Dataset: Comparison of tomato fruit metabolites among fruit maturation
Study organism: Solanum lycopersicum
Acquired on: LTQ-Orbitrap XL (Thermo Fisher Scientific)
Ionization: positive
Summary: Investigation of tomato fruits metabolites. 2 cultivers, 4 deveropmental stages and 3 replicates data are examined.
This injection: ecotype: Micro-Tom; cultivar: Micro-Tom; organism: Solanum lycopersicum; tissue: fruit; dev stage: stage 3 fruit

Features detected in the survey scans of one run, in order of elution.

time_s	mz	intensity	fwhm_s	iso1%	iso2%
1271	1240.596	9.4e4	10	72	31
1271	539.775	6.7e4	10	69	-
1271	102.056	5.7e4	12	-	-
1272	620.802	4.8e4	12	79	-
1272	567.255	4.5e4	13	-	-
1274	549.296	1.1e5	11	65	-
1274	624.411	7.8e4	11	43	-
1274	841.350	6.7e4	8	53	-
1274	362.217	3.6e4	28	-	-
1274	857.345	3.5e4	11	43	-
1276	857.271	1.3e5	10	37	-
1276	1080.559	5.0e4	11	64	-
1277	388.175	1.0e5	18	32	-
1279	550.228	7.6e4	16	36	-
1279	968.506	5.8e4	11	53	-
1280	141.959	8.3e4	250	-	-
1283	227.128	4.5e4	238	-	-
1285	554.288	7.5e4	8	59	-
1286	195.088	2.4e5	36	-	-
1286	1108.554	1.3e5	8	57	19
1286	634.395	1.0e5	9	38	-
1286	490.353	5.4e4	9	33	-
1287	563.294	2.6e5	9	51	-
1287	182.985	9.4e4	98	-	-
1287	1094.538	4.3e4	11	61	-
1287	215.128	3.6e4	87	-	-
1288	198.855	3.7e4	31	-	-
1292	919.538	2.7e5	10	-	-
1292	918.556	2.3e5	9	47	20
1292	594.414	1.8e5	7	30	-
1292	918.336	4.8e4	11	118	-
1292	918.658	4.6e4	16	42	-
1292	482.285	4.5e4	15	50	-
1292	327.333	4.4e4	16	-	-
1292	493.744	4.2e4	14	-	-
1292	235.184	4.0e4	7	-	-
1292	918.697	3.9e4	7	-	-
1292	468.280	3.9e4	6	-	-
1293	319.489	7.3e4	14	54	-
1293	579.289	5.7e4	7	60	-
1293	616.340	5.1e4	11	44	-
1295	378.730	2.9e5	12	52	-
1295	470.747	2.2e5	14	48	-
1295	297.704	2.1e5	10	29	-
1295	459.756	2.0e5	10	43	-
1295	486.716	1.7e5	9	36	-
1295	229.627	1.6e5	14	17	-
1295	487.166	1.5e5	12	-	-
1295	501.733	1.3e5	10	43	-
1295	289.092	1.1e5	11	-	-
1295	229.878	7.6e4	14	-	-
1295	629.315	7.5e4	9	-	-
1295	919.577	6.8e4	7	-	-
1295	271.081	6.7e4	15	-	-
1295	198.858	6.6e4	14	-	-
1295	102.391	6.2e4	14	-	-
1295	784.448	5.6e4	9	56	-
1295	812.443	5.5e4	11	62	-
1295	570.785	5.1e4	11	-	-
1295	666.385	5.0e4	11	41	-
1295	148.600	4.8e4	10	-	-
1295	918.713	4.3e4	11	-	-
1295	578.325	4.1e4	9	-	-
1295	912.076	4.0e4	12	43	-
1295	189.743	3.9e4	11	-	-
1295	189.736	3.8e4	15	-	-
1295	578.218	3.6e4	17	-	-
1295	189.722	3.5e4	22	-	-
1296	919.008	2.0e5	10	26	-
1296	919.460	1.7e5	11	27	-
1296	486.212	1.7e5	10	36	-
1296	481.739	1.2e5	11	65	-
1296	478.734	1.1e5	21	16	-
1296	643.312	9.7e4	10	45	-
1296	327.346	4.7e4	10	-	-
1296	595.389	4.6e4	10	-	-
1296	471.735	4.5e4	12	72	-
1296	1152.680	4.3e4	12	72	-
1296	465.139	4.3e4	9	-	-
1296	918.260	3.8e4	15	228	-
1296	919.635	3.5e4	16	-	-
1297	918.420	9.3e4	7	52	-
1297	1012.511	5.6e4	11	55	-
1297	303.086	4.2e4	10	-	-
1298	650.390	3.4e5	10	41	-
1298	918.452	1.7e5	14	-	-
1298	918.570	1.7e5	11	-	-
1298	919.436	6.6e4	11	-	-
1298	327.339	4.0e4	9	-	-
1300	919.251	2.6e5	10	44	11
1300	562.286	1.9e5	9	62	-
1300	896.464	1.3e5	10	41	12
1300	439.196	9.3e4	13	25	-
1300	488.337	4.3e4	10	-	-
1301	1106.538	9.3e4	11	62	-
1301	682.838	7.5e4	10	68	-
1302	474.233	1.4e5	11	29	-
1302	891.495	4.7e4	9	59	-
1302	729.442	4.3e4	9	36	-
1302	1364.670	3.9e4	8	64	-
1302	976.511	3.8e4	8	-	-
1303	191.143	3.9e4	14	-	-
1303	198.859	3.5e4	7	-	-
1306	448.342	2.1e5	11	28	-
1306	677.282	1.3e5	11	44	-
1306	1066.543	1.1e5	11	50	20
1306	452.749	5.4e4	9	41	-
1306	533.775	4.1e4	7	40	-
1307	479.236	5.5e4	21	-	-
1307	548.307	4.4e4	12	64	-
1310	951.480	4.9e4	9	55	-
1313	508.363	1.8e5	10	29	-
1313	1126.565	1.6e5	10	59	22
1313	482.759	1.0e5	10	43	-
1313	458.158	8.0e4	26	-	-
1313	498.254	5.1e4	13	-	-
1317	550.228	4.5e4	13	-	-
1318	464.249	4.2e4	14	-	-
1320	488.337	1.7e5	11	31	-
1320	607.320	1.0e5	14	77	-
1320	576.302	5.6e4	9	66	-
1320	472.746	4.3e4	9	55	-
1322	473.754	4.8e4	11	50	-
1325	158.003	1.4e5	263	-	-
1327	629.315	3.1e5	11	69	-
1327	784.448	1.8e5	11	44	-
1327	490.353	1.5e5	24	34	-
1327	1240.596	3.9e4	11	57	-
1327	459.222	3.9e4	15	-	-
1327	151.035	3.5e4	141	-	-
1329	967.308	3.0e5	11	46	16
1329	1138.564	2.5e5	11	55	16
1329	526.293	9.2e4	13	51	-
1329	488.759	5.8e4	9	42	-
1329	574.374	4.5e4	13	-	-
1329	332.279	4.0e4	13	-	-
1329	524.278	3.9e4	11	62	-
1329	569.786	3.7e4	11	-	-
1331	687.320	5.4e4	9	96	-
1331	1100.585	4.6e4	9	53	-
1331	1030.522	4.5e4	11	63	-
1331	177.034	4.1e4	90	-	-
1333	933.266	1.6e5	11	44	25
1333	374.160	4.0e4	13	-	-
1333	113.964	3.9e4	94	-	-
1333	124.015	3.8e4	89	-	-
1333	235.184	3.6e4	22	-	-
1335	201.008	1.6e5	258	-	-
1335	756.453	1.0e5	17	38	-
1335	1124.549	7.2e4	21	51	-
1336	668.400	2.0e5	27	40	-
1336	571.291	1.7e5	24	58	-
1336	951.480	1.4e5	11	52	-
1338	533.775	9.4e4	11	59	-
1338	1048.532	6.3e4	16	65	-
1338	476.737	5.5e4	11	49	-
1338	506.347	3.7e4	24	-	-
1338	610.395	3.6e4	19	45	-
1340	541.299	2.7e5	11	46	-
1340	521.129	1.9e5	11	29	-
1340	677.282	1.4e5	14	41	-
1340	713.812	6.1e4	11	79	-
1340	1064.563	5.8e4	9	61	-
1340	1066.543	4.7e4	11	64	-
1340	593.368	4.3e4	11	-	-
1340	1082.574	3.6e4	7	-	-
1342	195.088	2.3e5	71	-	-
1342	781.329	1.4e5	15	46	11
1342	686.265	1.0e5	10	29	-
1342	744.908	7.4e4	12	85	-
1342	533.283	7.3e4	14	-	-
1342	538.218	4.2e4	15	-	-
1344	695.292	5.3e4	12	33	-
1344	634.343	4.1e4	8	-	-
1344	1120.729	3.9e4	53	-	-
1345	534.291	2.1e5	9	52	-
1345	1050.548	2.0e5	9	53	21
1345	460.272	1.1e5	8	66	-
1345	740.458	3.6e4	12	46	-
1347	576.389	3.2e5	11	38	-
1347	525.286	2.0e5	10	68	-
1347	416.352	1.3e5	14	-	-
1347	1032.538	5.2e4	12	87	-
1347	1232.627	4.2e4	11	83	-
1348	273.076	1.6e5	11	15	-
1348	869.250	4.5e4	5	-	-
1349	327.338	5.9e4	6	-	-
1351	653.424	2.2e5	12	-	-
1351	563.809	1.5e5	15	-	-
1351	563.779	1.2e5	13	-	-
1351	295.095	8.6e4	11	-	-
1351	771.842	6.6e4	7	112	-
1351	652.505	5.4e4	10	-	-
1351	295.092	3.7e4	12	-	-
1351	757.009	3.5e4	5	181	-
1352	326.706	3.4e5	11	43	-
1352	581.236	3.0e5	11	90	-
1352	576.762	2.4e5	11	66	-
1352	382.838	1.9e5	11	-	-
1352	123.396	1.5e5	10	-	-
